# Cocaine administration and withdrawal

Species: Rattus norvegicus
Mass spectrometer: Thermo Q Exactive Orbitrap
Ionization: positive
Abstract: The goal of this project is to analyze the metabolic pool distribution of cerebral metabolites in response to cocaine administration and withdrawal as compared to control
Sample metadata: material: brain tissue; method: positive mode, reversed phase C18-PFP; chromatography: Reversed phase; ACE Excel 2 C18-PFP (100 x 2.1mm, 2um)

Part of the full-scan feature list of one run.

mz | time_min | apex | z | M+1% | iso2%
922.1 | 0.65 | 6.0e4 | 1 | 71 | -
950.4 | 0.65 | 5.9e4 | - | - | -
897.7 | 0.65 | 5.8e4 | - | - | -
731.5 | 0.65 | 5.8e4 | - | - | -
732.6 | 0.65 | 5.7e4 | - | - | -
845.3 | 0.65 | 5.7e4 | 1 | 57 | -
772.9 | 0.65 | 5.6e4 | 1 | 76 | -
891.6 | 0.65 | 5.6e4 | 1 | 58 | -
114.2 | 0.65 | 5.5e4 | - | - | -
810.6 | 0.65 | 5.5e4 | - | - | -
733.7 | 0.65 | 5.4e4 | - | - | -
977.3 | 0.65 | 5.3e4 | 1 | 54 | -
940.6 | 0.65 | 5.3e4 | 1 | 78 | -
981.0 | 0.65 | 5.2e4 | - | - | -
945.9 | 0.65 | 5.2e4 | 1 | 78 | -
862.9 | 0.65 | 5.2e4 | - | - | -
737.8 | 0.65 | 5.2e4 | - | - | -
988.2 | 0.65 | 5.1e4 | 1 | 53 | -
881.2 | 0.65 | 5.1e4 | - | - | -
925.3 | 0.65 | 5.0e4 | - | - | -
670.0 | 0.65 | 4.9e4 | - | - | -
853.1 | 0.65 | 4.8e4 | - | - | -
864.6 | 0.65 | 4.7e4 | - | - | -
795.8 | 0.65 | 4.7e4 | 1 | 74 | -
873.1 | 0.65 | 4.6e4 | 1 | 88 | -
979.3 | 0.65 | 4.6e4 | - | - | -
829.3 | 0.65 | 4.6e4 | 1 | 74 | -
837.6 | 0.65 | 4.5e4 | 1 | 64 | -
920.3 | 0.65 | 4.4e4 | - | - | -
718.7 | 0.65 | 4.3e4 | - | - | -
865.7 | 0.65 | 4.3e4 | - | - | -
842.4 | 0.65 | 4.2e4 | - | - | -
856.0 | 0.65 | 4.1e4 | 1 | 82 | -
553.1 | 0.65 | 4.1e4 | - | - | -
893.6 | 0.65 | 4.0e4 | - | - | -
928.9 | 0.65 | 4.0e4 | - | - | -
907.2 | 0.65 | 3.9e4 | - | - | -
804.5 | 0.65 | 3.8e4 | - | - | -
895.6 | 0.65 | 3.6e4 | - | - | -
849.9 | 0.65 | 3.5e4 | - | - | -
743.6 | 0.65 | 3.4e4 | - | - | -
802.4 | 0.65 | 3.3e4 | - | - | -
817.0 | 0.65 | 3.1e4 | - | - | -
937.8 | 0.65 | 3.1e4 | - | - | -
144.1 | 0.65 | 3.1e4 | - | - | -
318.2 | 0.65 | 1.3e5 | - | - | -
961.9 | 0.65 | 6.4e4 | 1 | 55 | -
203.2 | 0.65 | 5.3e4 | - | - | -
982.6 | 0.65 | 3.8e4 | - | - | -
581.7 | 0.65 | 3.6e4 | - | - | -
753.4 | 0.65 | 3.5e4 | - | - | -
928.2 | 0.65 | 3.3e4 | - | - | -
367.2 | 0.66 | 1.2e5 | - | - | -
231.0 | 0.66 | 9.3e4 | - | - | -
324.9 | 0.66 | 9.0e4 | - | - | -
696.8 | 0.66 | 6.3e4 | - | - | -
905.1 | 0.66 | 5.2e4 | - | - | -
892.1 | 0.66 | 4.7e4 | - | - | -
916.9 | 0.66 | 4.4e4 | - | - | -
902.9 | 0.66 | 4.0e4 | - | - | -
783.4 | 0.66 | 3.5e4 | - | - | -
794.6 | 0.66 | 3.3e4 | - | - | -
438.9 | 0.66 | 3.1e4 | - | - | -
398.9 | 0.66 | 1.4e5 | - | - | -
179.0 | 0.66 | 7.2e4 | - | - | -
340.9 | 0.66 | 7.1e4 | - | - | -
238.1 | 0.66 | 6.0e4 | - | - | -
312.9 | 0.66 | 5.5e4 | - | - | -
431.0 | 0.66 | 5.0e4 | - | - | -
143.2 | 0.66 | 4.9e4 | - | - | -
355.7 | 0.66 | 4.8e4 | - | - | -
188.2 | 0.66 | 4.7e4 | - | - | -
870.6 | 0.66 | 4.5e4 | - | - | -
878.4 | 0.66 | 4.3e4 | - | - | -
555.9 | 0.66 | 4.0e4 | - | - | -
320.9 | 0.66 | 3.2e4 | - | - | -
276.3 | 0.67 | 1.2e5 | - | - | -
209.0 | 0.67 | 9.5e4 | - | - | -
245.0 | 0.67 | 7.8e4 | - | - | -
585.5 | 0.67 | 3.5e4 | - | - | -
387.7 | 0.67 | 3.1e4 | - | - | -
130.2 | 0.68 | 1.2e5 | - | - | -
306.2 | 0.68 | 1.1e5 | - | - | -
362.7 | 0.68 | 1.1e5 | - | - | -
294.2 | 0.68 | 6.8e4 | - | - | -
330.8 | 0.68 | 5.1e4 | - | - | -
370.1 | 0.68 | 3.5e4 | - | - | -
265.2 | 0.68 | 1.1e5 | - | - | -
291.2 | 0.68 | 1.0e5 | - | - | -
207.3 | 0.68 | 5.9e4 | - | - | -
84.2 | 0.68 | 5.4e4 | - | - | -
319.3 | 0.69 | 5.5e4 | - | - | -
299.3 | 0.69 | 3.5e4 | - | - | -
174.2 | 0.69 | 6.9e4 | - | - | -
349.2 | 0.69 | 6.8e4 | - | - | -
378.1 | 0.69 | 6.5e4 | - | - | -
313.3 | 0.69 | 3.0e4 | - | - | -
357.0 | 0.70 | 1.4e5 | 1 | 23 | 26
465.8 | 0.70 | 1.2e5 | 1 | 20 | 8
241.1 | 0.70 | 1.1e5 | 1 | 20 | -
